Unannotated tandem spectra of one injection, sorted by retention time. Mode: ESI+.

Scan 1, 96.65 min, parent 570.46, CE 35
177.03	2%
283.12	2%
371.16	100%
541.91	3%
552.49	4%
553.10	26%

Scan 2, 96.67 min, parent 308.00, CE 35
174.87	3%
201.86	16%
208.00	4%
208.99	5%
238.04	3%
243.95	59%
244.97	7%
265.85	43%
279.88	100%
290.08	4%
307.91	89%

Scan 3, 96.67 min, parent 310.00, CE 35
201.89	4%
203.86	8%
208.97	3%
243.92	19%
244.97	2%
245.99	37%
247.01	5%
267.85	42%
281.93	100%
292.06	3%
310.00	84%

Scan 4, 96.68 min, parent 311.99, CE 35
156.02	2%
176.89	4%
203.88	6%
205.95	4%
208.89	2%
209.96	3%
245.99	40%
247.00	4%
247.96	18%
249.10	4%
269.83	46%
270.87	3%
283.89	98%
294.07	7%
295.08	4%
311.88	100%

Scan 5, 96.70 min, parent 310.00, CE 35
201.85	4%
203.95	11%
208.04	3%
209.17	2%
211.02	3%
243.92	19%
245.88	42%
246.98	4%
267.87	48%
281.89	100%
292.09	3%
309.91	90%

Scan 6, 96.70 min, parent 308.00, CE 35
174.87	4%
201.87	16%
208.00	5%
208.99	6%
243.93	60%
244.96	8%
265.90	44%
279.96	100%
290.09	6%
307.93	97%

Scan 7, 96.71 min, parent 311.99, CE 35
203.84	11%
205.87	5%
210.05	4%
211.02	4%
245.89	35%
247.03	4%
248.00	19%
249.04	3%
269.78	33%
283.90	100%
293.98	8%
295.02	3%
311.99	69%

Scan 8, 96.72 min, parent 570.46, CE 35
371.09	100%
541.45	2%
553.01	34%

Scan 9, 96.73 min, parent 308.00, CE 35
174.91	3%
179.96	2%
201.85	15%
208.05	6%
209.06	5%
243.91	59%
245.05	9%
265.81	45%
279.87	100%
289.54	2%
290.30	7%
307.92	86%

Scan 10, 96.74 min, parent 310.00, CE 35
201.99	5%
203.92	10%
207.99	3%
209.00	3%
243.97	22%
245.26	5%
245.95	38%
247.02	4%
267.86	41%
281.91	100%
292.14	3%
309.94	95%

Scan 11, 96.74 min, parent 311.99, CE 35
156.00	2%
176.97	2%
203.87	9%
205.86	7%
209.46	5%
210.16	2%
226.79	2%
245.93	36%
246.97	6%
247.99	23%
248.97	3%
267.11	2%
269.79	41%
270.79	2%
283.92	100%
284.94	3%
294.05	11%
295.01	3%
311.89	82%

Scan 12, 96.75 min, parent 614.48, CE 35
221.04	2%
327.19	2%
371.23	2%
415.12	100%
448.14	5%
449.17	8%
597.04	19%

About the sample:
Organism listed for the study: Solanum lycopersicum
Mass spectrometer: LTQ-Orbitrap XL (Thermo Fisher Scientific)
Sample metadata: dev stage: stage 4 fruit; organism: Solanum lycopersicum; tissue: fruit
Project: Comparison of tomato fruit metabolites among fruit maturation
